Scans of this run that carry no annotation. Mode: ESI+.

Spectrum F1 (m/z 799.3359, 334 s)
strong (>30%): 337.1040 739.3231 799.3397
medium (5-30%): 183.1156 237.1590 297.1820 338.1037 357.1941 680.3085 740.3246

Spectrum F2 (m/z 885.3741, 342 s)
strong (>30%): 825.3477 885.3720
medium (5-30%): 163.0768 297.0836 323.1975 383.2184 451.2800 645.2988 765.3311 827.3550

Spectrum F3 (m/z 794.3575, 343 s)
strong (>30%): 734.3325 794.3557
medium (5-30%): 292.2048 293.2062 352.2263 554.2716 614.2967 674.3109 675.3127 735.3418

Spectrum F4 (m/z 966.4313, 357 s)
strong (>30%): 966.4333
medium (5-30%): 404.2559 464.2829 523.2977 846.3808 906.4144 907.4202
weak (<5%): 344.2320 509.3162 786.3687

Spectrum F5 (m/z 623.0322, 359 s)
strong (>30%): 477.9917 540.0082 623.0341
medium (5-30%): 331.9528 393.9710 413.9754 415.9753 455.9894 475.9960 558.0192

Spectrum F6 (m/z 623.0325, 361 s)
strong (>30%): 477.9884 540.0068 558.0179 623.0306
medium (5-30%): 331.9542 393.9696 413.9766 415.9744 455.9871 475.9928

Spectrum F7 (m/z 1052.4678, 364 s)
strong (>30%): 1052.4619
medium (5-30%): 346.3336 355.0764 417.2649 992.4399 993.4400
weak (<5%): 222.1272 490.3009 551.3198 932.4062

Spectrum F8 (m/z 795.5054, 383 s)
strong (>30%): 795.5060
weak (<5%): 147.0645 151.1061 177.1082 201.0871 217.1555 286.2090 481.2901 493.3242 737.5146

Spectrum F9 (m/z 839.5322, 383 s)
strong (>30%): 839.5340
medium (5-30%): 184.0733
weak (<5%): 133.0850 189.0893 191.0973 280.1515 501.3002 509.3171 837.4939 837.5445

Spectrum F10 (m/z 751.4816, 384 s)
strong (>30%): 751.4812
weak (<5%): 184.0726 195.1007 253.1593 281.2072 577.5101 583.2878 693.4713 694.4858 749.4131

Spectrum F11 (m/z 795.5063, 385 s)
strong (>30%): 795.5066
weak (<5%): 107.0835 109.0676 167.0773 191.0892 215.1023 271.1063 293.2047 355.2454 737.5001

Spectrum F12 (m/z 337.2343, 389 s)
strong (>30%): 207.0984 296.2556
medium (5-30%): 208.1050 251.2162 278.2442 297.2623
weak (<5%): 109.0637 140.1104 156.1026 279.2478

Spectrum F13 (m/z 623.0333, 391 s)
strong (>30%): 477.9893 540.0052 558.0150 623.0305
medium (5-30%): 331.9527 393.9706 413.9768 415.9732 455.9870 475.9935

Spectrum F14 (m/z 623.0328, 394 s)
strong (>30%): 477.9889 540.0057 623.0311
medium (5-30%): 393.9691 413.9763 415.9695 455.9857 475.9911 541.0084 558.0154

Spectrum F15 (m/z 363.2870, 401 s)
strong (>30%): 363.2866
medium (5-30%): 129.0778 143.0849 157.1010 161.1281 361.2854
weak (<5%): 105.0679 121.0966 225.1676 291.2110

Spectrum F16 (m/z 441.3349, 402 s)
strong (>30%): 95.0873 109.1022 121.1017 135.1170 159.1188 175.1097 187.1487 191.1817 205.1592 340.3241

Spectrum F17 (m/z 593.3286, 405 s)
strong (>30%): 593.3272
medium (5-30%): 591.4147
weak (<5%): 133.0983 149.1348 187.1072 300.0583 413.2712 473.3001 533.3306 551.3374

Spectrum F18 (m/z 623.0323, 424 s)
strong (>30%): 475.9957 477.9901 540.0078 558.0173 623.0346
medium (5-30%): 331.9553 393.9703 413.9777 415.9728 455.9875

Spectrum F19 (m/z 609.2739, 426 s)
strong (>30%): 503.2420 530.2558 531.2530 547.2341 607.2527 609.2712
medium (5-30%): 504.2431 514.2610 590.2748 591.2789

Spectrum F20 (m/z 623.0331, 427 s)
strong (>30%): 477.9897 540.0069 558.0181 623.0320
medium (5-30%): 393.9709 413.9769 415.9754 455.9892 475.9918 541.0109

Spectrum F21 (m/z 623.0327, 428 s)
strong (>30%): 477.9887 540.0060 558.0146 623.0309
medium (5-30%): 351.9592 393.9693 413.9769 415.9749 455.9845 475.9929

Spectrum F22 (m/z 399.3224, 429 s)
strong (>30%): 109.0986 123.1179 133.1030 149.1326 157.0988 171.1135 173.1299 185.1346 283.2446 381.3061

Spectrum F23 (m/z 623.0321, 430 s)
strong (>30%): 477.9872 540.0062 558.0153 623.0310
medium (5-30%): 331.9530 393.9694 413.9745 415.9737 455.9883 475.9935

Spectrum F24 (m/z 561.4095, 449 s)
strong (>30%): 503.2459
medium (5-30%): 233.1775 504.2447 520.2740 559.4053
weak (<5%): 225.1149 253.1833 476.2884 536.2779 561.4160

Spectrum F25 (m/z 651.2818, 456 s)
strong (>30%): 651.2808
medium (5-30%): 123.1195 159.1194 163.0715 184.0749 461.2342 522.2356 593.2849 635.2875 649.4578

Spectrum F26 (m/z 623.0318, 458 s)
strong (>30%): 477.9893 540.0057 621.2679 623.0314
medium (5-30%): 331.9552 393.9710 455.9881 475.9932 558.0195 561.2522

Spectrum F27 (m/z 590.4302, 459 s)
strong (>30%): 117.0884 157.1221 175.1313 233.1773 262.1454 425.3107 528.3224 530.3408 533.2498 588.3538

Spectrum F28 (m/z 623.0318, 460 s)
strong (>30%): 477.9885 540.0057 558.0151 623.0305
medium (5-30%): 393.9704 413.9745 415.9718 455.9859 475.9922 541.0084

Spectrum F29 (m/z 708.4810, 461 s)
strong (>30%): 180.1397 533.4556 534.4584
medium (5-30%): 217.1944 278.1169 299.2568 334.1396 352.1517 453.3549 549.4478

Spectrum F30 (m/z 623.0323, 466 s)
strong (>30%): 477.9891 540.0074 558.0150 623.0328
medium (5-30%): 331.9533 393.9688 413.9772 415.9712 455.9880 475.9949

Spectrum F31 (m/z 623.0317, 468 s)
strong (>30%): 477.9878 540.0052 558.0139 623.0311
medium (5-30%): 331.9533 393.9691 413.9774 415.9747 455.9853 475.9937

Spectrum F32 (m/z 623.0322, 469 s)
strong (>30%): 477.9892 540.0061 558.0159 623.0325
medium (5-30%): 331.9531 393.9696 415.9708 455.9853 475.9939 541.0116

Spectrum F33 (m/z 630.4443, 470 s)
strong (>30%): 117.0928 157.1253 175.1328 233.1724 331.2085 389.2466 447.2904 505.3304 563.3740
medium (5-30%): 390.2537

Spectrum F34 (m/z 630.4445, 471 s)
strong (>30%): 117.0871 175.1332 275.1046 389.2503 447.2903 505.3344 563.3824 572.3882
medium (5-30%): 157.1214 522.3871

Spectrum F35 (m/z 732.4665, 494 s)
strong (>30%): 306.1715 732.4667
medium (5-30%): 260.1649 288.1613 307.1730 324.1768 560.3135 573.4881 672.4448 673.4443

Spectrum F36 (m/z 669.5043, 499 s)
strong (>30%): 234.1511 280.1544 298.1628 335.1958
medium (5-30%): 262.1440 284.1476 396.2723 409.2748 568.4221 669.5064

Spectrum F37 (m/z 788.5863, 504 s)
strong (>30%): 184.0735 210.1113 228.1226
medium (5-30%): 136.1117 138.0908 164.1047 182.1156 200.1309 300.2853 414.2644

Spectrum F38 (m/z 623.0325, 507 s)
strong (>30%): 477.9879 540.0060 558.0187 623.0315
medium (5-30%): 331.9544 393.9704 415.9733 453.3353 455.9855 475.9937

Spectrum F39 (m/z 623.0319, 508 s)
strong (>30%): 477.9871 540.0046 558.0151 623.0312
medium (5-30%): 331.9527 393.9684 413.9754 455.9860 475.9910 541.0095

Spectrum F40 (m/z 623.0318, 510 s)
strong (>30%): 477.9919 540.0071 558.0166 623.0355
medium (5-30%): 393.9712 413.9797 415.9743 455.9869 475.9955 541.0110

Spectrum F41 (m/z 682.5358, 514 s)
strong (>30%): 223.1444 251.1380 269.1484 353.2055 363.2646 381.2746 423.2864 465.3317 577.4577 637.4822

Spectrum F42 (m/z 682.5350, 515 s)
strong (>30%): 223.1440 269.1494 335.1967 353.2058 381.2773 423.2881 465.3322 577.4564 578.4592
medium (5-30%): 637.4818

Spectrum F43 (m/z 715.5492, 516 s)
strong (>30%): 262.2522
medium (5-30%): 228.0844 250.2531 263.2560 280.2632 284.1509 452.3327 516.4815 534.4842 610.4688

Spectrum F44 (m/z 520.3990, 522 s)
strong (>30%): 250.1435
medium (5-30%): 149.0951 190.1220 191.1060 232.1339 251.1469 278.1389 296.1507 408.2748 520.4016

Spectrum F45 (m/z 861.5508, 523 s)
strong (>30%): 415.1748 471.2371 527.2987
medium (5-30%): 163.1127 416.1786 472.2403 528.3035 563.2267 581.2378 619.2861

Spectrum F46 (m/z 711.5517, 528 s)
strong (>30%): 308.1487
medium (5-30%): 216.1372 244.1338 262.1420 276.2685 290.1401 306.1316 309.1517 326.1609 368.2039

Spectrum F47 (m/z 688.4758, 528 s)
strong (>30%): 688.4774
medium (5-30%): 234.1534 308.1504 516.3276 576.3526 628.4502 629.4585 632.4510 686.4629
weak (<5%): 309.1523

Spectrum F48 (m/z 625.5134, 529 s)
strong (>30%): 622.0289 623.0320
medium (5-30%): 262.1096 264.1234 265.1272 282.1336 477.9872 540.0075 541.0104 558.0178

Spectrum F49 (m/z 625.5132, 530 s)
strong (>30%): 622.0283 623.0311
medium (5-30%): 189.1624 217.1580 235.1700 264.1224 282.1341 407.3286 540.0073 541.0087

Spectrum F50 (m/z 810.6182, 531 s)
strong (>30%): 277.1548 305.1485 323.1579 379.2241 435.2795 436.2811 491.3439 551.3705 705.5405
medium (5-30%): 706.5371

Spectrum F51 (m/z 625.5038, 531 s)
strong (>30%): 622.0269 623.0312
medium (5-30%): 175.1481 189.1636 217.1580 235.1710 264.1210 271.2043 477.9909 540.0045

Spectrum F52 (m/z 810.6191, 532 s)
strong (>30%): 305.1476 323.1603 379.2219 435.2850 491.3488 551.3738 593.4178 607.4314 705.5405 706.5464

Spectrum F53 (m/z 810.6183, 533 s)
strong (>30%): 277.1540 305.1481 323.1585 379.2212 435.2842 491.3477 509.3599 551.3663 705.5370 706.5411

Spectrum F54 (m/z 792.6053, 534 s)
strong (>30%): 184.0727 345.2174
medium (5-30%): 185.0761 316.1533 346.2278 362.1602 380.1698 389.2085 390.2102 792.5939

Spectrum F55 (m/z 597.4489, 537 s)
strong (>30%): 597.4485
medium (5-30%): 411.3629 487.3705
weak (<5%): 109.1026 203.0710 270.1247 412.3619 443.3482 488.3763 554.4350

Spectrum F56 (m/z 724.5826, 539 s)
strong (>30%): 279.1352 335.1941 391.2595 521.3994 679.5278
medium (5-30%): 353.2093 392.2634 409.2683 465.3342 680.5316

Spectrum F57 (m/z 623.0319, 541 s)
strong (>30%): 477.9907 540.0055 558.0153 623.0310
medium (5-30%): 331.9534 393.9728 413.9779 415.9684 455.9851 475.9928

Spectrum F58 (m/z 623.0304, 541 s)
strong (>30%): 477.9886 540.0065 558.0196 623.0322
medium (5-30%): 393.9700 413.9784 415.9705 455.9875 475.9925 541.0060

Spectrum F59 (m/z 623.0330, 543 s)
strong (>30%): 477.9881 540.0045 623.0314
medium (5-30%): 331.9531 393.9697 413.9791 455.9874 475.9968 541.0091 558.0181

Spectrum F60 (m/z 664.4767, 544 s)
strong (>30%): 552.3523 664.4803
medium (5-30%): 260.1299 278.1410 324.1479 380.2102 440.2271 492.3340 553.3614 662.5013

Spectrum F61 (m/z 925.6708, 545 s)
strong (>30%): 388.1758 406.1864
medium (5-30%): 342.1704 360.1807 378.1876 404.1702 407.1896 462.2489 536.3154 925.6764

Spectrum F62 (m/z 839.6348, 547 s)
strong (>30%): 362.1599 380.1717 436.2315 839.6308
medium (5-30%): 290.1754 316.1606 360.1443 363.1618 563.2422 619.2932

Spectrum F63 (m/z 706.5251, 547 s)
strong (>30%): 439.3559 482.2757 594.4006 706.5242
medium (5-30%): 181.1216 306.1329 370.1532 483.2799 550.4084 595.4015

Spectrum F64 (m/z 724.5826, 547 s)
strong (>30%): 335.1936 391.2572 392.2626 465.3296 521.3961 679.5260
medium (5-30%): 279.1338 409.2704 466.3354 595.4645

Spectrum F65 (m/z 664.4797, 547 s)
strong (>30%): 552.3535 664.4791
medium (5-30%): 173.1546 260.1240 280.1487 324.1439 380.2060 553.3608 622.0367 662.4964

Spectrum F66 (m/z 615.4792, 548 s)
strong (>30%): 177.0880 193.1192
medium (5-30%): 178.0905 194.1199 309.2025 337.2323 469.3504
weak (<5%): 209.1512 310.2064 338.2355

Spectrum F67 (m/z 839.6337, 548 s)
strong (>30%): 362.1604 380.1697 436.2339
medium (5-30%): 316.1536 334.1646 344.1454 360.1446 363.1599 381.1723 839.6315

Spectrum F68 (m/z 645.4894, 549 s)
strong (>30%): 177.0894 190.1220 193.1199 265.1767 286.1439 337.2347 378.2287
medium (5-30%): 304.1540 411.3606 643.5076

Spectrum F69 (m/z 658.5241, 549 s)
strong (>30%): 169.0486 195.0625 197.0798 221.0434 223.0623 239.0528 241.0700 297.1310
medium (5-30%): 151.0734 242.0701

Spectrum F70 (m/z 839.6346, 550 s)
strong (>30%): 362.1596 380.1703 436.2328
medium (5-30%): 290.1736 316.1536 334.1643 344.1543 360.1445 363.1637 839.6384

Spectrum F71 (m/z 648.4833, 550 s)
strong (>30%): 190.1220 286.1444 304.1536 378.2281 406.2218
medium (5-30%): 245.1199 322.1675 379.2305 412.3671 648.4880

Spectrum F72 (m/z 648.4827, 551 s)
strong (>30%): 190.1228 245.1182 286.1423 304.1536 322.1655 350.1614 378.2287 406.2219
medium (5-30%): 287.1493 648.4855

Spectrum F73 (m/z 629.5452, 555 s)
strong (>30%): 326.2688 370.2388 437.3369
medium (5-30%): 121.0982 135.1144 149.1298 251.2390 327.2729 344.2806 438.3478

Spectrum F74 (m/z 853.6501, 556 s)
strong (>30%): 334.1641 352.1767
medium (5-30%): 316.1530 332.1492 335.1686 350.1601 353.1798 464.3001 519.3402 853.6510

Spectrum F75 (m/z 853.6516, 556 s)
strong (>30%): 334.1654 352.1744
medium (5-30%): 288.1575 306.1702 316.1552 332.1479 335.1661 353.1793 519.3404 853.6441

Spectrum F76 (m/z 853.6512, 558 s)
strong (>30%): 334.1642 352.1753
medium (5-30%): 288.1597 306.1705 316.1546 332.1490 335.1675 353.1764 389.2120 853.6516

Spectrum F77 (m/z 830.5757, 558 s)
strong (>30%): 830.5740
medium (5-30%): 288.1593 306.1713 316.1526 334.1628 335.1691 352.1775 353.1808 658.4310 770.5525

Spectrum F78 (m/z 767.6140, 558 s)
strong (>30%): 308.1491
medium (5-30%): 210.0774 234.1491 280.1541 290.1371 306.1357 309.1505 382.2223 480.3302 666.5298

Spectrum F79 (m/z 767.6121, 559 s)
strong (>30%): 277.1767 308.1502 382.2232 666.5316
medium (5-30%): 306.1338 309.1546 350.1988 512.3569 554.4028 767.6064

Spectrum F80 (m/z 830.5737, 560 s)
strong (>30%): 830.5748
medium (5-30%): 242.1497 270.1456 288.1617 334.1635 352.1763 658.4313 718.4543 770.5536 771.5472

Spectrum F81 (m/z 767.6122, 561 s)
strong (>30%): 308.1476
medium (5-30%): 244.1322 280.1534 290.1377 306.1308 309.1525 326.1583 382.2185 424.2672 666.5335

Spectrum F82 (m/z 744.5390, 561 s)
strong (>30%): 744.5381
medium (5-30%): 290.1365 305.1744 308.1497 572.3891 573.4030 632.4156 684.5182 685.5121 742.5283

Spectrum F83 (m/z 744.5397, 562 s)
strong (>30%): 744.5369
medium (5-30%): 308.1487 309.1555 363.1741 419.2384 572.3951 632.4066 684.5143 685.5179 742.5245

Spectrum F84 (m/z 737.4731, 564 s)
strong (>30%): 308.1493 737.4745
medium (5-30%): 193.1561 244.1343 262.1440 280.1569 290.1374 309.1522 326.1586 575.4316

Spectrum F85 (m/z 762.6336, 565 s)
strong (>30%): 308.1508 345.1802
medium (5-30%): 177.0869 244.1306 273.1999 288.1206 306.1381 317.1848 346.1888 363.1893

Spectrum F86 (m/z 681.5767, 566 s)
strong (>30%): 262.1069 264.1212 280.1161 282.1326
medium (5-30%): 190.1233 192.1392 216.0986 225.0786 283.1332 411.3628

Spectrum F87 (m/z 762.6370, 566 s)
strong (>30%): 345.1823
medium (5-30%): 177.0908 273.1959 306.1342 308.1459 317.1891 346.1857 363.1932 475.3138 587.5434

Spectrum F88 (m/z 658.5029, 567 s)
strong (>30%): 546.3756 656.4846 658.5013
medium (5-30%): 225.0769 432.2382 434.2488 544.3599 545.3664 547.3816
weak (<5%): 227.0902

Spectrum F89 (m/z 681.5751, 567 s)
strong (>30%): 262.1067 264.1231 282.1348
medium (5-30%): 190.1210 192.1390 220.0968 236.1281 263.1118 265.1298 280.1180

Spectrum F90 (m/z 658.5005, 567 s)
strong (>30%): 546.3765 658.5001
medium (5-30%): 432.2262 434.2519 544.3613 547.3804 656.4818
weak (<5%): 225.0767 322.1234 545.3582

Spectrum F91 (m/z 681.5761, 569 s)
strong (>30%): 264.1221 282.1338
medium (5-30%): 163.1117 168.0987 190.1210 192.1382 236.1278 262.1077 265.1245 283.1402

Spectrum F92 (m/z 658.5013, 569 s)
strong (>30%): 546.3772 658.4999
medium (5-30%): 434.2512 547.3757
weak (<5%): 225.0743 227.0888 416.2380 435.2567 548.3856 656.4908

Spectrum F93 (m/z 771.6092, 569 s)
strong (>30%): 228.0867 382.2189 554.4043 666.5290 667.5359
medium (5-30%): 182.0810 210.0744 340.2091 424.2709 512.3608

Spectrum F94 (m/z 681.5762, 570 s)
strong (>30%): 264.1211
medium (5-30%): 150.0944 189.1625 190.1228 192.1344 217.1550 225.0757 236.1281 265.1267 282.1337

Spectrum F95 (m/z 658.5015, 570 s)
strong (>30%): 658.5020
medium (5-30%): 181.1208 193.1548 205.1929 227.0914 434.2475 544.3547 546.3696 547.3656 656.4726

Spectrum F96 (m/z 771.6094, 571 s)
strong (>30%): 182.0782 228.0847 554.4053 666.5262 667.5297
medium (5-30%): 211.0593 340.2163 382.2197 424.2629 442.2783

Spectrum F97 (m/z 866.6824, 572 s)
strong (>30%): 305.1500 323.1564 435.2836 477.2933 547.4069 565.4240 607.4307 761.6032 762.6162
medium (5-30%): 277.1539

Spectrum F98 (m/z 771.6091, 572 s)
strong (>30%): 182.0795 228.0843 340.2097 424.2735 554.4043 666.5237 667.5309
medium (5-30%): 210.0739 312.2191 555.4067

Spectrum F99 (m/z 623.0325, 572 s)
strong (>30%): 477.9865 540.0089 623.0299
medium (5-30%): 393.9706 413.9785 415.9734 455.9898 475.9980 541.0149 558.0186

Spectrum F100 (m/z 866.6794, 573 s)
strong (>30%): 277.1534 305.1505 323.1590 417.2729 435.2858 547.4097 565.4211 607.4288 649.4774 761.6058

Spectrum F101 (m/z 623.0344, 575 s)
strong (>30%): 455.9921 475.9977 477.9853 540.0067 558.0179 623.0297
medium (5-30%): 331.9520 351.9655 393.9719 413.9745

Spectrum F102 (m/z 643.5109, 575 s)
strong (>30%): 177.0887 193.1203 337.2357
medium (5-30%): 178.0907 194.1211 338.2377 497.3849
weak (<5%): 265.1771 353.2647 498.3821

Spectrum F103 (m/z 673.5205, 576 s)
strong (>30%): 177.0880 193.1199 265.1774 337.2348
medium (5-30%): 165.0909 178.0904 194.1226 205.1212 338.2386 497.3895

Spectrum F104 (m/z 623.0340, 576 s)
strong (>30%): 477.9907 540.0043 558.0115 623.0267
medium (5-30%): 393.9684 413.9709 415.9735 455.9807 475.9856 541.0132

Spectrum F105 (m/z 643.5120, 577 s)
strong (>30%): 177.0870 193.1184 337.2320
medium (5-30%): 178.0919 194.1250 338.2399 497.3788
weak (<5%): 209.1479 353.2675 411.3614

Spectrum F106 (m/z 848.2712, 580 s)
strong (>30%): 223.0625 299.0586 355.0677 359.0251 371.0992
medium (5-30%): 285.0047 297.0857 357.0620 360.0194 373.0708

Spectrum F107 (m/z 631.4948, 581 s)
strong (>30%): 474.3105 475.3155 530.3737
medium (5-30%): 418.2496 476.3123 531.3733 586.4417 587.4406
weak (<5%): 282.1588 532.3840

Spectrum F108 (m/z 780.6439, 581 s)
strong (>30%): 391.2574 521.3930
medium (5-30%): 251.1391 279.1343 392.2620 409.2665 522.3907 651.5415 735.5770 736.5835

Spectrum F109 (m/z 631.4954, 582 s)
strong (>30%): 474.3127 530.3766 586.4353
medium (5-30%): 418.2484 419.2522 475.3157 531.3828 587.4391
weak (<5%): 362.1877 459.3234

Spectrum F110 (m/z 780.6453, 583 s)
strong (>30%): 391.2583 392.2637 409.2645 521.3945
medium (5-30%): 251.1362 279.1321 355.2209 410.2660 522.3972 735.5868

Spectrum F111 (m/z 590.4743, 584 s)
strong (>30%): 590.4760
medium (5-30%): 107.0904 141.1289 146.0639 149.1283 186.0760 285.2293 327.3460 347.2625 348.2457

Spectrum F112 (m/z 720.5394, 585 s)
strong (>30%): 608.4187 720.5413
medium (5-30%): 149.0966 278.1395 280.1495 436.2696 454.2847 496.2953 549.4487 609.4249

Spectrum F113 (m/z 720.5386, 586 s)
strong (>30%): 278.1363 496.2910 608.4120 720.5364
medium (5-30%): 324.1433 325.1434 390.2672 436.2682 548.3882 609.4160

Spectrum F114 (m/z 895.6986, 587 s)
strong (>30%): 360.1406 362.1601 380.1691 436.2337
medium (5-30%): 272.1677 316.1518 334.1609 363.1613 381.1684 895.6904

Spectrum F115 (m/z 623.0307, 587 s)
strong (>30%): 475.9887 477.9874 540.0056 558.0063 623.0316
medium (5-30%): 331.9494 393.9686 413.9729 415.9785 455.9844

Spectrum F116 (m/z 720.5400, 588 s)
strong (>30%): 436.2676 496.2919 608.4148 720.5385
medium (5-30%): 278.1374 324.1423 454.2804 548.3889 549.3947 609.4180

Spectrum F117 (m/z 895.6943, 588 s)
strong (>30%): 362.1596 380.1671
medium (5-30%): 316.1533 334.1582 344.1465 363.1671 378.1528 381.1755 436.2321 895.6942

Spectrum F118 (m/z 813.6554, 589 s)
strong (>30%): 350.1967 424.2695 480.3307 554.4025
medium (5-30%): 322.2047 368.2065 425.2754 442.2802 555.4056 610.4698

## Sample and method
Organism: Atta texana
Instrument: maXis
Setting: trash location TT
Method: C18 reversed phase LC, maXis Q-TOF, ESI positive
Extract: dichloromethane-methanol (2:1)
Material: ant trash material
Title: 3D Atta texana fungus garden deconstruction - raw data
